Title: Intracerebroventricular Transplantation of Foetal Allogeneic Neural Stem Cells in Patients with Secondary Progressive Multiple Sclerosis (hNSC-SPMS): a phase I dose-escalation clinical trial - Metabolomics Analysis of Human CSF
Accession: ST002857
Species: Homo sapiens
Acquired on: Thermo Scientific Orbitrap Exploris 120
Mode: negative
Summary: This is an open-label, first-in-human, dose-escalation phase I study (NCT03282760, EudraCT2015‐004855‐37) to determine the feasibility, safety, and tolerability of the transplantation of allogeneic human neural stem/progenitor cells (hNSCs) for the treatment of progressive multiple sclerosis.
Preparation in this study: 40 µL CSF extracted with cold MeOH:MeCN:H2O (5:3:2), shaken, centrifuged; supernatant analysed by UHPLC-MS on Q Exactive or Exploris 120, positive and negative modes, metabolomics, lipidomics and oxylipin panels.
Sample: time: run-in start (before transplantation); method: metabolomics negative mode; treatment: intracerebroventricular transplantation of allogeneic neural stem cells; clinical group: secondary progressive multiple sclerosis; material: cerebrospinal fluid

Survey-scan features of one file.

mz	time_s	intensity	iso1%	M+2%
169.0870	108	1.5e5	-	-
183.0047	108	1.1e5	-	-
231.1238	108	6.9e4	-	-
159.1027	108	4.1e5	-	-
185.0747	108	2.5e5	-	-
287.1500	108	1.9e5	-	-
165.0557	108	1.7e5	-	-
403.1973	108	1.3e5	-	-
255.1239	108	6.6e4	-	-
221.0819	109	1.1e6	-	-
183.1027	109	3.9e5	12	-
215.1289	109	2.7e5	-	-
192.0826	109	2.4e5	-	-
275.1500	109	1.1e5	-	-
162.0197	109	6.9e4	-	-
214.1449	109	4.5e5	-	-
205.0722	109	1.2e5	-	-
239.1288	109	9.3e4	-	-
213.1132	109	8.6e4	-	-
199.0904	109	7.7e4	-	-
236.0962	109	5.4e5	-	-
148.0404	109	4.5e5	8	-
417.2131	109	2.7e5	-	-
257.1394	109	9.4e4	-	-
269.1395	109	7.6e4	-	-
225.0076	110	7.3e5	-	-
301.1657	110	4.3e5	-	-
173.1183	110	3.0e5	-	-
278.9949	110	2.7e5	-	-
241.5739	110	1.8e5	-	-
280.9919	110	1.2e5	-	-
226.0073	110	1.1e5	-	-
106.0411	110	9.5e4	-	-
247.0721	110	8.1e4	-	-
283.1551	110	6.5e4	-	-
253.1445	110	8.0e5	14	-
497.1674	110	5.3e5	-	-
249.0779	110	3.8e5	-	-
149.0608	110	3.6e5	-	-
245.1394	110	2.9e5	-	-
359.1711	110	1.5e5	-	-
289.1657	110	9.7e4	-	-
243.1238	110	7.3e4	-	-
189.0953	110	7.2e4	-	-
345.1554	110	6.4e4	-	-
229.1445	110	7.7e5	-	-
115.0765	110	2.9e5	-	-
162.0456	110	2.1e5	-	-
180.0561	110	2.0e5	-	-
207.0511	110	1.9e5	-	-
225.0620	110	1.4e5	-	-
215.0330	110	1.3e5	-	-
163.0252	110	1.2e5	-	-
307.0526	110	1.1e5	-	-
219.0877	110	7.3e4	-	-
482.2543	110	7.2e4	-	-
235.1008	110	6.5e4	-	-
255.0878	110	4.9e5	-	-
241.1445	110	1.8e5	-	-
225.1133	110	1.5e5	-	-
197.1183	110	7.8e4	-	-
321.0683	110	6.8e4	-	-
227.0413	111	1.3e6	-	-
213.0256	111	1.1e6	-	-
228.1605	111	6.3e5	13	-
167.0201	111	3.4e5	-	-
175.0796	111	2.5e5	-	-
87.0088	111	1.7e5	-	-
157.0691	111	1.5e5	-	-
303.1449	111	9.6e4	-	-
207.1027	111	9.6e4	-	-
262.0956	111	9.1e4	-	-
94.9806	111	7.0e4	-	-
185.0820	111	1.3e5	-	-
298.1119	111	1.1e5	-	-
122.0247	111	7.6e4	-	-
237.0441	111	7.2e4	-	-
285.1343	111	7.3e5	12	-
162.0561	111	6.8e5	-	-
431.2287	111	4.3e5	29	-
313.1341	111	3.5e5	-	-
349.1106	111	1.9e5	-	-
93.0014	111	1.1e5	-	-
508.1216	111	8.9e4	-	-
209.0819	111	7.7e4	-	-
231.0876	111	7.6e4	-	-
116.9725	111	7.2e4	-	-
340.0023	111	7.2e4	-	-
287.0800	111	7.9e5	7	-
300.0435	111	2.4e5	-	-
249.1529	111	1.9e5	-	-
377.0217	111	1.8e5	-	-
367.0317	111	1.3e5	-	-
124.0404	111	9.7e4	-	-
281.0882	111	8.8e4	-	-
263.0597	111	8.7e4	-	-
317.0469	111	8.1e4	-	-
380.0506	111	7.0e4	-	-
243.1601	112	9.1e5	14	-
363.0604	112	2.1e5	-	-
278.0507	112	1.6e5	15	-
233.1034	112	6.8e4	-	-
167.0714	112	6.5e4	-	-
525.2195	112	6.4e4	-	-
175.0616	112	3.6e5	-	-
267.0725	112	3.2e5	10	-
353.0316	112	3.0e5	18	49
343.1397	112	1.5e5	-	-
211.0612	112	1.4e5	-	-
73.0295	112	1.0e5	-	-
325.1480	112	7.7e4	-	-
357.1555	112	7.2e4	-	-
241.1080	112	6.8e4	-	-
353.0704	112	6.6e4	-	-
375.2753	112	6.6e4	-	-
185.1183	112	8.2e5	10	-
276.0538	112	4.8e5	-	-
339.0028	112	3.7e5	-	-
507.1216	112	2.3e5	-	-
102.9569	112	1.6e5	-	-
194.9059	112	1.4e5	-	-
297.1343	112	1.3e5	-	-
223.1008	112	6.4e4	-	-
181.0358	112	7.9e5	-	-
221.0670	112	6.2e5	8	9
443.1415	112	4.7e5	-	-
300.0982	112	4.4e5	24	-
302.0733	112	3.1e5	-	-
279.0481	112	1.4e5	-	-
211.1339	112	7.2e4	-	-
445.1380	112	6.5e4	-	-
114.9341	113	2.2e5	-	-
329.1094	113	1.5e5	-	-
317.1607	113	7.4e4	-	-
222.0666	113	7.1e4	-	-
286.0827	113	9.2e5	20	-
315.1368	113	2.5e5	-	-
121.0295	113	2.1e5	-	-
112.9857	113	1.2e6	-	-
321.1196	113	6.5e5	-	-
126.9647	113	4.7e5	-	-
225.0076	113	4.2e5	-	-
80.9169	113	3.8e5	-	-
297.0751	113	3.5e5	-	-
160.9355	113	2.1e5	-	-
262.0979	113	1.8e5	-	-
82.9542	113	1.1e5	-	-
308.1028	113	1.0e5	-	-
303.1814	113	1.0e5	-	-
267.1603	113	9.9e4	-	-
327.1637	113	9.8e4	-	-
155.0018	113	8.9e4	-	-
303.0392	113	7.7e4	-	-
339.1635	113	6.5e4	-	-
315.1813	114	1.1e6	17	-
501.6652	114	8.8e4	-	-
333.1556	114	7.1e4	-	-
146.0248	114	9.9e5	10	-
122.0247	114	8.0e4	-	-
187.1340	114	5.3e5	13	-
129.0921	114	4.8e5	-	-
320.1902	114	2.6e5	-	-
343.1249	114	6.8e4	-	-
514.6730	114	2.2e5	38	-
215.1653	114	8.1e4	-	-
99.0088	114	7.2e4	-	-
151.0401	115	1.1e6	-	-
71.0139	115	1.2e5	-	-
403.2337	115	7.0e4	-	-
158.9391	115	6.3e4	-	-
136.0166	115	1.3e5	-	-
301.0057	115	5.4e5	-	-
182.9886	115	3.7e5	-	-
289.0413	115	3.5e5	-	-
278.0151	115	3.4e5	-	-
301.0601	115	3.1e5	-	-
135.0452	115	3.0e5	-	-
297.0471	115	2.4e5	-	-
310.1636	115	1.8e5	-	-
280.0121	115	1.5e5	-	-
283.1374	115	1.1e5	-	-
278.1529	115	1.1e5	-	-
303.0026	115	7.6e4	-	-
195.1027	115	6.3e4	-	-
345.0498	115	3.9e5	18	-
375.0245	115	1.8e5	-	-
429.0117	115	8.3e4	-	-
284.1033	115	7.2e4	-	-
497.1286	115	6.5e4	-	-
240.0592	116	1.0e6	-	-
150.0091	116	8.4e5	-	-
353.0136	116	6.8e5	15	35
300.0257	116	6.5e5	12	-
151.0065	116	4.8e5	-	-
201.1496	116	3.3e5	-	-
91.0221	116	1.9e5	-	-
74.9908	116	1.5e5	-	-
317.0370	116	1.4e5	-	-
335.0212	116	1.2e5	-	-
167.0201	116	1.0e5	-	-
380.0325	116	9.7e4	-	-
641.0906	116	8.2e4	-	-
171.1391	116	7.6e4	-	-
279.2330	116	7.4e4	-	-
389.1815	116	7.0e4	-	-
117.0194	116	6.8e4	-	-
297.0751	116	8.4e5	-	-
521.1372	116	1.3e5	-	-
238.0980	116	1.2e5	-	-
66.0098	116	1.1e5	-	-
193.0870	116	9.2e4	-	-
749.5726	116	7.7e4	-	-
142.0203	116	7.6e4	-	-
261.9846	116	7.6e4	-	-
311.1500	116	7.4e4	-	-
321.1196	116	7.4e5	-	-
262.0979	116	4.4e5	-	-
237.0620	116	2.8e5	-	-
177.0407	116	1.4e5	-	-
309.1530	116	1.3e5	-	-
716.5238	116	1.3e5	-	-
253.0933	116	1.2e5	-	-
313.1145	116	1.1e5	-	-
387.2025	116	9.6e4	-	-
349.0730	116	7.6e4	-	-
226.0072	117	6.0e5	-	-
522.2377	117	5.8e5	60	-
288.0437	117	5.6e5	-	-
269.0338	117	5.4e5	-	-
301.0057	117	4.6e5	-	-
227.0412	117	3.9e5	-	-
143.1078	117	2.4e5	-	-
587.3073	117	2.1e5	-	-
479.3017	117	2.0e5	-	-
773.5814	117	1.5e5	-	-
375.1661	117	1.4e5	-	-
208.1054	117	1.3e5	-	-
205.0870	117	1.3e5	-	-
358.9931	117	1.0e5	-	-
331.0707	117	1.0e5	-	-
279.0126	117	6.7e5	-	-
222.1211	117	4.8e5	18	-
447.0641	117	3.0e5	-	-
333.1354	117	2.8e5	-	-
227.0219	117	2.5e5	-	-
295.0859	117	1.3e5	-	-
305.0318	117	1.3e5	-	-
74.9900	117	1.1e5	-	-
209.1026	117	1.1e5	-	-
117.0557	117	9.6e4	-	-
463.1131	117	8.1e4	-	-
228.9905	117	6.9e4	-	-
763.5884	117	6.7e4	-	-
818.5545	117	6.3e4	-	-
359.0655	117	3.4e5	-	-
208.1091	117	2.3e5	-	-
169.0870	117	1.3e5	-	-
249.1496	117	1.3e5	-	-
144.0455	117	1.2e5	-	-
510.2378	117	8.6e4	-	-
870.5475	117	8.4e4	-	-
88.0404	117	8.4e4	-	-
96.9601	117	7.5e4	-	-
141.0170	117	1.1e6	-	-
161.1004	117	4.4e5	-	-
523.2412	117	1.1e5	-	-
163.0401	117	8.6e4	-	-
143.0714	117	7.9e4	-	-
209.1183	117	7.6e4	-	-
146.0347	117	7.3e4	-	-
173.0819	117	6.3e4	-	-
253.1445	118	5.9e5	-	-
185.1183	118	4.1e5	-	-
182.9886	118	2.3e5	-	-
255.1601	118	1.4e5	-	-
321.1742	118	1.0e5	-	-
331.1763	118	6.8e4	-	-
237.0984	118	7.3e5	-	-
235.0647	118	1.7e5	-	-
323.1686	118	1.2e5	-	-
283.1039	118	6.3e5	-	-
243.1602	118	6.0e5	14	-
301.0601	118	3.5e5	-	-
226.9869	118	2.1e5	-	-
138.0197	118	2.1e5	-	-
100.9336	118	1.6e5	-	-
150.9888	118	1.5e5	-	-
155.0714	118	8.6e4	-	-
325.1659	118	6.5e4	-	-
317.1607	118	6.4e4	-	-
299.0265	118	6.9e5	-	-
379.1560	118	2.5e5	-	-
345.0318	118	1.6e5	-	-
273.0751	118	1.6e5	-	-
445.2389	118	9.2e4	-	-
161.0608	118	8.6e4	-	-
173.1183	118	6.4e4	-	-
279.1636	119	8.1e5	-	-
601.3230	119	5.4e5	-	-
168.0302	119	5.0e5	-	-
387.1481	119	2.4e5	-	-
271.1551	119	2.3e5	-	-
136.8632	119	1.1e5	-	-
401.2181	119	8.7e4	-	-
419.1514	119	4.3e5	19	45
329.1970	119	4.2e5	16	-
253.0754	119	2.3e5	-	-
581.1404	119	7.3e4	-	-
284.1075	119	6.7e4	-	-
238.1018	119	6.6e4	-	-
217.0031	119	6.5e4	-	-
305.2156	119	7.4e5	15	-
329.2334	120	2.4e5	-	-
443.2421	120	2.1e5	25	-
429.0499	120	1.6e5	-	-
787.5970	120	1.5e5	-	-
367.2618	120	1.4e5	-	-
332.1740	120	1.3e5	-	-
329.2883	120	1.2e5	-	-
284.2676	120	1.2e5	-	-
239.0233	120	1.0e5	-	-
774.5845	120	7.5e4	-	-
140.9861	120	6.5e4	-	-
150.0019	120	4.1e5	-	-
277.1445	120	1.5e5	-	-
237.0440	120	1.0e5	-	-
482.7561	120	1.0e5	-	-
776.5424	120	8.7e4	55	-
149.0608	120	1.2e6	10	-
393.1717	120	1.8e5	-	-
277.1807	120	1.0e5	-	-
337.1844	120	8.0e4	-	-
805.7148	120	6.8e4	-	-
397.2265	120	9.9e5	-	-
421.2266	120	3.7e5	-	-
261.0984	120	2.6e5	-	-
178.0768	120	2.6e5	-	-
321.1196	120	2.5e5	-	-
136.8632	120	1.6e5	-	-
738.5081	120	1.1e5	60	-
227.2017	120	1.0e5	-	-
303.1815	120	7.3e4	-	-
317.0370	121	1.4e6	-	-
363.0425	121	1.3e6	-	-
778.5602	121	1.0e6	-	-
353.0136	121	6.1e5	-	-
377.0581	121	6.0e5	-	-
275.1140	121	3.2e5	-	-
318.0361	121	3.0e5	-	-
355.0106	121	2.6e5	-	-
323.1899	121	2.4e5	-	-
365.0393	121	1.7e5	-	-
269.2122	121	1.1e5	-	-
743.5423	121	8.7e4	-	-
855.6592	121	7.7e4	-	-
812.5810	121	7.7e4	-	-
814.5560	121	6.7e4	-	-
879.5949	121	6.4e4	-	-
301.0057	121	1.1e6	-	-
389.1818	121	2.5e5	-	-
347.0111	121	2.3e5	-	-
313.0422	121	2.0e5	-	-
302.0050	121	2.0e5	-	-
129.0921	121	1.9e5	-	-
403.1966	121	1.2e5	-	-
813.5848	121	6.7e4	-	-
199.1340	121	6.9e5	-	-
708.3485	121	3.1e5	113	-
409.2361	121	2.3e5	-	-
415.2338	121	1.9e5	-	-
358.9932	121	1.2e5	-	-
98.9068	121	8.6e4	-	-
717.1244	121	6.5e4	-	-
257.1758	122	6.9e5	12	-
300.0257	122	6.0e5	-	-
793.5795	122	4.3e5	27	-
335.1173	122	4.2e5	-	-
134.8648	122	3.4e5	-	-
237.0440	122	2.9e5	-	-
750.5448	122	2.7e5	-	-
226.0621	122	2.6e5	-	-
836.5447	122	2.4e5	56	-
259.1191	122	2.2e5	-	-
381.1226	122	1.8e5	-	-
221.8005	122	1.7e5	-	-
223.7984	122	1.7e5	-	-
152.0353	122	1.5e5	-	-
335.1353	122	1.3e5	-	-
211.1339	122	1.2e5	-	-
269.1758	122	1.2e5	-	-
407.1873	122	8.8e4	-	-
804.5767	122	9.1e5	54	-
844.6073	122	7.9e5	54	-
302.0595	122	7.8e5	-	-
747.5659	122	5.7e5	-	-
826.5606	122	5.6e5	-	-
868.6074	122	4.5e5	-	-
779.5637	122	4.4e5	-	-
746.5132	122	4.0e5	-	-
761.5815	122	4.0e5	53	-
